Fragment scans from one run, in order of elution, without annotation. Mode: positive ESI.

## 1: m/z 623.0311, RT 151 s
strong (>30%): 393.969 477.989 540.007 623.032
medium (5-30%): 125.991 269.935 287.947 289.943 290.928 331.953 351.961 352.943 413.977 415.974 455.986 475.993 558.018

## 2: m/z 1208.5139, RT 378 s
strong (>30%): 1208.513
weak (<5%): 1180.513 1181.522

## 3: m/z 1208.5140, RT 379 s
strong (>30%): 1208.512

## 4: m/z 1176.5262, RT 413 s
strong (>30%): 1176.521
medium (5-30%): 1148.524
weak (<5%): 1149.533

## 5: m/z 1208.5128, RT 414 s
strong (>30%): 1208.511
medium (5-30%): 1180.517
weak (<5%): 1190.501

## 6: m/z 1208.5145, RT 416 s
strong (>30%): 1208.511
weak (<5%): 1192.516

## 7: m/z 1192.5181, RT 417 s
strong (>30%): 1192.516
weak (<5%): 1176.521 1177.526

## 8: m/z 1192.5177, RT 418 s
strong (>30%): 1192.517
weak (<5%): 1176.524 1177.523

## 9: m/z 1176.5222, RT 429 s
strong (>30%): 1176.523
medium (5-30%): 1148.528
weak (<5%): 1149.530

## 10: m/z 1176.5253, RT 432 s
strong (>30%): 1176.523

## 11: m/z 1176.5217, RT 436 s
strong (>30%): 1176.523
weak (<5%): 1148.526 1149.534

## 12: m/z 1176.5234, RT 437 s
strong (>30%): 1176.521
weak (<5%): 1148.533 1149.535 1160.522

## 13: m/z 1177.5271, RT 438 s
strong (>30%): 1177.525
weak (<5%): 1148.526 1149.526

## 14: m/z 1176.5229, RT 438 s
strong (>30%): 1176.521
weak (<5%): 1148.526 1149.531 1160.526

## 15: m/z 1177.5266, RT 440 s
strong (>30%): 1177.525
weak (<5%): 1148.529 1149.528

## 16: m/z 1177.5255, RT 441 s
strong (>30%): 1177.525
weak (<5%): 1148.526 1149.530

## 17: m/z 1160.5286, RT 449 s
strong (>30%): 1160.527
weak (<5%): 1132.530

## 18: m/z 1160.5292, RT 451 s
strong (>30%): 1160.529
weak (<5%): 1132.536

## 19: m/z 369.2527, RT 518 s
strong (>30%): 369.254
medium (5-30%): 105.070 367.296

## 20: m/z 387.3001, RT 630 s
strong (>30%): 387.300
medium (5-30%): 105.070 262.180

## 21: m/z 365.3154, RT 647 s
strong (>30%): 365.316
medium (5-30%): 105.070 130.087 347.305 363.305
weak (<5%): 84.080

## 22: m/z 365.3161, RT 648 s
strong (>30%): 365.315
medium (5-30%): 84.080 105.070 130.086 347.305 363.307

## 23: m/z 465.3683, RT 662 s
strong (>30%): 197.165 465.368
medium (5-30%): 198.168
weak (<5%): 105.070

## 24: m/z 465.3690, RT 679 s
strong (>30%): 197.165 465.369
medium (5-30%): 183.149 198.168
weak (<5%): 105.071

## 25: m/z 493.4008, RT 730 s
strong (>30%): 197.165 493.399
medium (5-30%): 105.071 198.168 491.362

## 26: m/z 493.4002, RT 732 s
strong (>30%): 197.165 493.399
medium (5-30%): 198.168 491.362
weak (<5%): 105.069

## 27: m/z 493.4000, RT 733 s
strong (>30%): 197.164 493.400
medium (5-30%): 198.168 491.361
weak (<5%): 105.070

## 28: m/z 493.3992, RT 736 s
strong (>30%): 197.164 493.399
medium (5-30%): 198.167 491.362
weak (<5%): 105.070

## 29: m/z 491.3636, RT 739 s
strong (>30%): 197.165 491.362
medium (5-30%): 104.107 489.349
weak (<5%): 105.070

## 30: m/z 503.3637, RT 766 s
strong (>30%): 503.362
medium (5-30%): 105.070 306.243
weak (<5%): 104.107

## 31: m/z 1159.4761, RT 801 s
strong (>30%): 1159.476
weak (<5%): 69.033 155.070 539.211 643.257

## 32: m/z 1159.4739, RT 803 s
strong (>30%): 1159.474
medium (5-30%): 155.070

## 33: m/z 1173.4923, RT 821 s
strong (>30%): 1173.491
weak (<5%): 155.070

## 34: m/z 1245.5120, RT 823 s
strong (>30%): 1245.513
weak (<5%): 155.070 241.110 1241.556

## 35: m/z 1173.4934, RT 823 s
strong (>30%): 1173.492
weak (<5%): 155.071

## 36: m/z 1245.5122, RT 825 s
strong (>30%): 1245.512
medium (5-30%): 155.070
weak (<5%): 241.108 1241.560

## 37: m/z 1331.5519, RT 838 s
strong (>30%): 1331.546
weak (<5%): 155.070

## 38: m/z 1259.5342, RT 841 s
strong (>30%): 1259.525
weak (<5%): 155.070

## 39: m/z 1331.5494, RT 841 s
strong (>30%): 1331.548
medium (5-30%): 155.070

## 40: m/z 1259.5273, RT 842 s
strong (>30%): 1259.526
weak (<5%): 155.070 241.106 1255.578

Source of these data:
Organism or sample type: Pseudoalteromonas
Acquired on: impact II
Material: bacterial culture from coral isolate
Extract: dried (lyophilized) material
